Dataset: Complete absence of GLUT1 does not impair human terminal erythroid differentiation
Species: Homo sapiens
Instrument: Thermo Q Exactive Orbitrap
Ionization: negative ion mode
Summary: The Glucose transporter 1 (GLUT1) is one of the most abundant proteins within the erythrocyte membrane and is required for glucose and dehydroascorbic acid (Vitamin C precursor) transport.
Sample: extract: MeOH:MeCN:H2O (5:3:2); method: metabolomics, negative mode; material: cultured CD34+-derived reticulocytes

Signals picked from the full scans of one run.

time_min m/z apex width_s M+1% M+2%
0.87 372.836 7.0e3 14 - -
0.87 110.897 5.2e3 18 - -
0.87 388.868 4.8e3 9 - -
0.87 152.938 3.6e3 21 - -
0.87 354.904 3.4e3 14 - -
0.87 330.859 2.9e3 5 - -
0.87 390.826 2.7e3 6 - -
0.88 206.928 2.8e4 19 - -
0.88 222.902 1.5e4 19 - -
0.88 180.925 6.7e3 15 - -
0.88 272.958 4.7e3 17 - -
0.88 154.927 4.1e3 16 - -
0.88 456.797 3.2e3 8 - -
0.88 222.936 3.0e3 12 - -
0.88 346.916 2.9e3 16 - -
0.88 182.909 2.8e3 15 - -
0.88 430.877 2.0e3 6 - -
0.89 90.934 5.5e3 7 - -
0.89 150.961 3.3e3 14 - -
0.89 208.926 2.5e3 7 - -
0.89 388.810 2.1e3 9 - -
0.89 304.906 6.7e3 17 - -
0.89 370.878 4.2e3 17 - -
0.89 410.870 2.6e3 9 - -
0.89 290.860 2.1e3 5 - -
0.89 446.827 2.1e3 3 - -
0.90 275.047 1.2e4 14 - -
0.90 196.899 9.2e3 19 - -
0.90 328.867 6.0e3 19 - -
0.90 222.871 5.6e3 21 - -
0.90 256.927 4.3e3 11 - -
0.90 198.896 3.3e3 20 - -
0.90 294.820 3.2e3 18 - -
0.90 350.833 2.3e3 7 - -
0.91 166.935 7.0e3 20 - -
0.91 288.932 6.8e3 19 - -
0.91 158.969 5.8e3 11 - -
0.91 346.833 3.7e3 12 - -
0.91 166.974 3.1e3 19 - -
0.91 729.178 2.8e3 5 - -
0.91 292.889 2.0e3 3 - -
0.92 80.915 4.9e3 7 - -
0.92 318.838 3.4e3 22 - -
0.92 238.876 2.8e3 15 - -
0.92 161.944 2.1e3 7 - -
0.93 230.947 2.7e3 13 - -
0.93 320.062 2.7e3 13 - -
0.93 254.858 2.1e3 5 - -
0.93 184.946 1.9e3 3 - -
0.94 117.927 2.3e4 11 - -
0.94 288.875 1.3e4 18 - -
0.94 160.948 7.9e3 16 - -
0.94 304.849 6.9e3 17 - -
0.94 90.934 5.8e3 3 - -
0.94 212.873 4.9e3 18 - -
0.94 262.872 4.8e3 15 - -
0.94 198.040 4.8e3 11 - -
0.94 396.854 3.3e3 13 - -
0.94 394.839 2.7e3 10 - -
0.94 264.869 2.2e3 8 - -
0.95 116.958 1.1e4 25 - -
0.95 312.893 5.0e3 19 - -
0.95 138.940 3.9e3 33 - -
0.95 202.912 3.3e3 4 - -
0.95 182.922 2.4e3 10 - -
0.95 426.844 2.1e3 8 - -
0.95 254.884 2.0e3 9 - -
0.95 408.854 2.0e3 5 - -
0.95 424.828 1.9e3 6 - -
0.95 386.852 3.3e3 15 - -
0.95 135.920 2.2e3 23 - -
0.95 422.891 1.7e3 5 - -
0.96 272.901 1.1e4 20 - -
0.96 189.016 7.9e3 10 - -
0.96 278.846 6.2e3 21 - -
0.96 236.861 6.0e3 18 - -
0.96 276.853 4.5e3 18 - -
0.96 204.990 2.7e3 8 - -
0.96 326.909 2.5e3 32 - -
0.96 121.943 2.0e3 3 - -
0.97 162.967 1.6e4 16 - -
0.97 161.893 6.9e3 45 - -
0.97 505.988 4.3e3 35 - -
0.97 344.841 4.1e3 13 - -
0.97 116.919 3.8e3 8 - -
0.97 144.974 2.7e3 17 - -
0.97 214.871 2.3e3 3 - -
0.97 212.978 1.8e3 4 - -
0.98 134.924 6.1e3 17 - -
0.98 146.982 3.5e3 13 - -
0.98 129.016 3.2e3 30 - -
0.98 171.026 2.9e3 14 - -
0.98 318.922 1.5e3 4 - -
0.98 159.964 1.4e3 3 - -
0.99 178.933 1.3e4 39 - -
0.99 162.959 1.1e4 49 - -
0.99 204.970 8.2e3 47 - -
0.99 219.077 5.2e3 5 - -
0.99 200.923 4.5e3 16 - -
0.99 190.036 4.4e3 9 - -
0.99 188.938 4.0e3 17 - -
0.99 262.955 3.7e3 31 - -
0.99 72.968 3.3e3 14 - -
0.99 134.942 3.0e3 14 - -
0.99 222.885 2.8e3 11 - -
0.99 96.921 1.8e3 3 - -
0.99 266.885 1.7e3 6 - -
1.00 94.979 5.0e4 11 - -
1.00 204.913 1.2e4 41 - -
1.00 260.880 1.0e4 27 - -
1.00 100.984 7.7e3 18 - -
1.00 178.941 6.8e3 26 - -
1.00 90.934 6.3e3 3 - -
1.00 123.979 6.0e3 24 - -
1.00 118.950 5.0e3 21 - -
1.00 226.966 4.5e3 16 - -
1.00 342.883 3.8e3 16 - -
1.00 180.951 3.1e3 15 - -
1.00 358.858 2.4e3 20 - -
1.00 324.914 2.3e3 5 - -
1.00 408.875 2.2e3 2 - -
1.00 392.150 2.1e3 4 - -
1.00 162.956 1.7e3 6 - -
1.00 184.048 1.6e3 6 - -
1.01 146.960 1.7e4 8 - -
1.01 244.905 9.3e3 39 - -
1.01 220.944 9.2e3 37 - -
1.01 150.946 4.1e3 52 - -
1.01 280.843 3.7e3 17 - -
1.01 241.108 2.7e3 6 - -
1.01 448.790 1.9e3 4 - -
1.01 326.852 5.8e3 23 - -
1.01 342.825 3.3e3 26 - -
1.01 184.985 2.7e3 12 - -
1.01 184.946 2.1e3 9 - -
1.01 162.939 1.9e3 3 - -
1.02 318.864 2.6e3 20 - -
1.04 142.974 3.1e4 10 - -
1.04 220.887 1.4e4 30 - -
1.04 199.006 4.0e3 6 - -
1.04 382.818 2.8e3 12 - -
1.04 112.039 2.1e3 4 - -
1.04 123.007 1.7e3 6 - -
1.05 115.919 2.0e4 25 - -
1.05 747.135 1.5e3 6 - -
1.06 117.927 2.8e4 3 - -
1.06 134.972 6.7e3 13 - -
1.06 118.930 6.3e3 3 - -
1.06 304.964 2.3e3 16 - -
1.06 101.059 1.7e4 6 - -
1.06 78.957 1.4e4 29 - -
1.06 91.020 1.1e4 8 - -
1.06 117.054 6.3e3 40 - -
1.06 236.918 4.4e3 31 - -
1.06 96.008 2.8e3 10 - -
1.06 159.938 2.3e3 25 - -
1.06 113.059 2.2e3 5 - -
1.06 96.975 1.9e3 9 - -
1.06 276.823 1.8e3 7 - -
1.06 92.931 1.8e3 4 - -
1.06 102.961 1.7e3 12 - -
1.07 146.960 2.5e4 9 - -
1.07 132.945 6.4e3 6 - -
1.07 286.916 4.6e3 28 - -
1.07 99.018 2.4e3 14 - -
1.07 83.049 1.4e3 3 - -
1.08 302.890 5.9e3 17 - -
1.08 232.059 3.5e3 12 - -
1.08 310.878 3.2e3 23 - -
1.08 242.943 3.0e3 20 - -
1.08 239.077 2.7e3 14 - -
1.08 90.008 2.6e3 6 - -
1.08 350.871 2.5e3 16 - -
1.08 91.028 2.1e3 5 - -
1.08 224.032 2.0e3 8 - -
1.08 282.859 2.0e3 3 - -
1.08 270.942 1.9e3 5 - -
1.08 208.926 1.7e3 9 - -
1.08 201.113 1.6e3 6 - -
1.08 424.829 1.5e3 4 - -
1.09 74.989 1.8e3 10 - -
1.09 432.815 1.7e3 9 - -
1.09 173.997 1.4e3 7 - -
1.10 214.939 2.9e3 21 - -
1.10 200.954 1.7e3 5 - -
1.10 112.003 1.6e3 3 - -
1.11 214.948 3.3e3 24 - -
1.11 198.970 2.7e3 18 - -
1.11 203.022 2.4e3 6 - -
1.11 200.173 2.2e3 6 - -
1.11 448.790 1.6e3 4 - -
1.11 248.033 1.6e3 6 - -
1.12 80.915 7.8e3 12 - -
1.12 284.916 2.2e3 7 - -
1.12 667.141 2.2e3 34 - -
1.12 305.197 1.7e3 11 - -
1.12 295.050 1.5e3 6 - -
1.12 114.055 1.4e3 5 - -
1.12 282.936 1.4e3 5 - -
1.12 78.917 7.5e3 12 - -
1.12 164.034 1.6e3 6 - -
1.13 144.074 2.3e3 3 - -
1.13 280.861 1.9e3 5 - -
1.13 184.925 1.4e3 4 - -
1.13 141.070 1.4e3 5 - -
1.14 147.019 2.1e3 9 - -
1.14 284.267 1.7e3 5 - -
1.14 527.970 1.6e3 5 - -
1.14 241.181 1.5e3 7 - -
1.14 108.044 1.5e3 5 - -
1.15 167.019 1.8e3 9 - -
1.16 276.823 2.3e3 16 - -
1.16 231.021 1.7e3 7 - -
1.16 108.020 1.7e3 6 - -
1.16 377.004 1.5e3 8 - -
1.16 261.025 1.3e3 7 - -
1.17 132.980 6.6e3 12 - -
1.17 176.983 5.9e3 49 - -
1.17 152.885 1.7e3 4 - -
1.17 182.988 1.7e3 7 - -
1.17 250.145 1.5e3 5 - -
1.17 278.929 1.5e3 5 - -
1.17 214.871 1.5e3 6 - -
1.18 164.071 2.3e4 13 12 -
1.18 132.945 3.9e3 4 - -
1.18 366.844 2.6e3 23 - -
1.18 182.922 2.5e3 34 - -
1.18 225.185 1.7e3 7 - -
1.18 167.070 1.6e3 7 - -
1.19 162.939 2.1e3 13 - -
1.20 307.112 3.1e3 6 - -
1.21 114.933 1.4e4 21 - -
1.21 261.088 1.0e4 14 - -
1.21 86.023 4.0e3 28 - -
1.21 194.876 3.0e3 34 - -
1.21 154.883 2.4e3 38 - -
1.21 130.050 2.0e3 9 - -
1.21 85.003 1.9e3 13 - -
1.21 120.953 1.9e3 7 - -
1.21 463.114 1.8e3 13 - -
1.21 147.027 1.8e3 4 - -
1.21 408.854 1.7e3 4 - -
1.21 91.028 1.4e3 5 - -
1.21 156.954 1.3e3 4 - -
1.22 132.980 7.8e3 10 - -
1.22 72.992 2.4e3 11 - -
1.22 270.975 2.3e3 11 - -
1.22 184.915 2.1e3 13 - -
1.22 236.892 1.4e3 5 - -
1.23 132.922 3.7e3 29 - -
1.23 222.955 2.2e3 3 - -
1.23 127.075 2.2e3 6 - -
1.23 186.063 1.9e3 13 - -
1.23 144.073 1.5e3 7 - -
1.24 153.091 1.7e3 3 - -
1.24 125.034 3.0e3 4 - -
1.24 254.874 2.1e3 20 - -
1.24 227.092 1.8e3 3 - -
1.25 101.059 2.3e4 7 - -
1.25 74.992 3.7e3 14 - -
1.25 82.028 2.1e3 10 - -
1.25 200.954 1.5e3 5 - -
1.25 96.921 1.4e3 5 - -
1.26 136.931 2.3e3 14 - -
1.26 252.925 1.4e3 6 - -
1.27 115.075 1.6e4 17 9 -
1.27 91.020 1.1e4 12 - -
1.27 98.970 1.6e3 7 - -
1.27 134.959 1.4e3 4 - -
1.27 108.936 1.4e3 5 - -
1.27 156.997 1.4e3 5 - -
1.27 196.983 1.4e3 3 - -
1.28 114.933 1.5e4 24 - -
1.28 132.945 3.8e3 10 - -
1.28 115.002 2.1e3 8 - -
1.28 234.981 1.9e3 8 - -
1.28 228.030 1.8e3 13 - -
1.28 281.107 1.8e3 4 - -
1.28 300.953 1.7e3 4 - -
1.28 302.864 1.5e3 14 - -
1.28 97.028 1.4e3 9 - -
1.29 159.981 1.6e3 9 - -
1.29 144.998 1.9e4 21 - -
1.29 95.979 4.0e3 24 - -
1.29 730.179 2.6e3 36 - -
1.29 238.889 1.9e3 15 - -
1.29 163.951 1.7e3 3 - -
1.29 804.107 1.7e3 7 - -
1.30 117.003 7.0e3 19 - -
1.30 239.087 2.2e3 4 - -
1.30 184.985 1.9e3 8 - -
1.30 164.962 1.8e3 5 - -
1.30 116.070 1.6e3 15 - -
1.30 114.055 1.5e3 9 - -
1.31 202.025 2.2e3 7 - -
1.31 244.963 1.8e3 7 - -
1.31 306.076 1.8e3 9 - -
1.31 224.031 1.5e3 5 - -
1.32 147.019 2.1e3 5 - -
1.32 246.898 1.9e3 5 - -
1.32 147.027 1.6e3 4 - -
1.32 231.021 1.6e3 4 - -
1.32 222.915 1.3e3 3 - -
1.33 108.020 1.9e3 10 - -
1.33 261.025 1.8e3 21 - -
1.34 91.020 1.0e4 4 - -
1.34 241.217 3.3e3 36 - -
1.34 192.957 2.9e3 23 - -
1.34 213.055 2.4e3 34 - -
1.34 83.049 2.1e3 11 - -
1.34 236.870 2.0e3 24 - -
1.34 180.957 2.0e3 27 - -
1.34 241.181 1.9e3 4 - -
1.34 173.956 1.8e3 12 - -
1.34 123.055 1.8e3 9 - -
1.34 284.267 1.6e3 6 - -
1.34 250.144 1.5e3 3 - -
1.35 80.915 9.0e3 9 - -
1.35 747.136 2.0e3 9 - -
1.35 111.044 1.6e3 15 - -
1.35 216.017 2.6e3 8 - -
1.36 186.113 4.3e3 5 - -
1.36 152.938 3.3e3 5 - -
1.36 125.023 1.8e3 19 - -
1.36 184.991 1.6e3 4 - -
1.36 166.050 1.5e3 6 - -
1.37 122.966 3.4e3 26 - -
1.37 145.031 2.0e3 3 - -
1.37 221.121 2.0e3 6 - -
1.37 186.938 1.7e3 4 - -
1.37 174.997 1.3e3 3 - -
1.38 74.992 4.7e3 8 - -
1.38 238.870 3.4e3 9 - -
1.38 228.204 1.4e3 3 - -
1.39 134.972 7.0e3 34 - -
1.39 93.033 4.3e3 12 - -
1.39 176.935 2.7e3 36 - -
1.39 640.128 2.5e3 39 - -
1.39 91.028 2.4e3 6 - -
1.39 581.140 2.4e3 34 - -
1.39 236.887 2.2e3 36 - -
1.39 118.931 2.1e3 25 - -
1.39 240.945 1.8e3 4 - -
1.39 241.062 1.8e3 20 - -
1.39 158.969 1.5e3 4 - -
1.40 216.054 1.8e3 17 - -
1.41 132.944 2.5e3 15 - -
1.41 152.938 2.5e3 5 - -
1.41 220.913 2.4e3 36 - -
1.41 239.871 1.9e3 16 - -
1.41 893.157 1.7e3 4 - -
1.41 445.085 1.7e3 11 - -
1.41 156.954 1.7e3 18 - -
1.41 86.992 1.4e3 5 - -
1.41 172.928 2.4e3 7 - -
1.41 242.873 2.1e3 13 - -
1.41 366.844 1.7e3 9 - -
1.41 508.122 1.7e3 5 - -
1.41 112.003 1.5e3 9 - -
1.42 168.910 2.0e3 21 - -
1.42 641.126 1.8e3 16 - -
1.42 281.248 1.4e3 4 - -
1.43 194.905 2.9e4 29 - -
1.43 144.998 2.0e4 14 - -
1.43 162.892 1.6e4 46 - -
1.43 160.892 1.1e4 52 - -
1.43 159.893 1.0e4 47 - -
1.43 132.980 9.3e3 4 - -
1.43 158.892 6.0e3 50 - -
1.43 195.905 5.3e3 17 - -
1.43 270.942 2.6e3 29 - -
1.43 178.887 2.1e3 8 - -
1.43 250.145 2.0e3 15 - -
1.43 182.967 1.8e3 10 - -
1.43 150.937 1.8e3 12 - -
1.43 225.185 1.8e3 5 - -
1.43 156.907 1.8e3 9 - -
1.43 171.012 1.7e3 4 - -
1.43 125.096 1.7e3 15 - -
1.43 88.002 1.4e3 5 - -
1.43 150.953 1.4e3 4 - -
1.43 270.975 1.4e3 12 - -
1.44 150.888 9.8e3 8 - -
1.44 118.898 4.2e3 5 - -
1.44 174.886 2.0e3 30 - -
1.44 522.083 1.8e3 23 - -
1.44 165.018 1.8e3 9 - -
1.44 160.015 1.6e3 10 - -
1.45 155.001 2.7e3 20 - -
1.45 138.889 1.8e3 16 - -
1.45 246.898 1.3e3 3 - -
1.46 118.965 1.0e4 38 - -
1.46 82.028 2.0e3 8 - -
1.46 96.976 2.0e3 29 - -
1.46 144.953 1.9e3 6 - -
1.46 118.004 1.6e3 12 - -
1.47 152.970 2.3e3 21 - -
1.47 181.008 2.2e3 39 - -
1.47 191.107 2.1e3 21 - -
1.47 115.050 2.1e3 14 - -
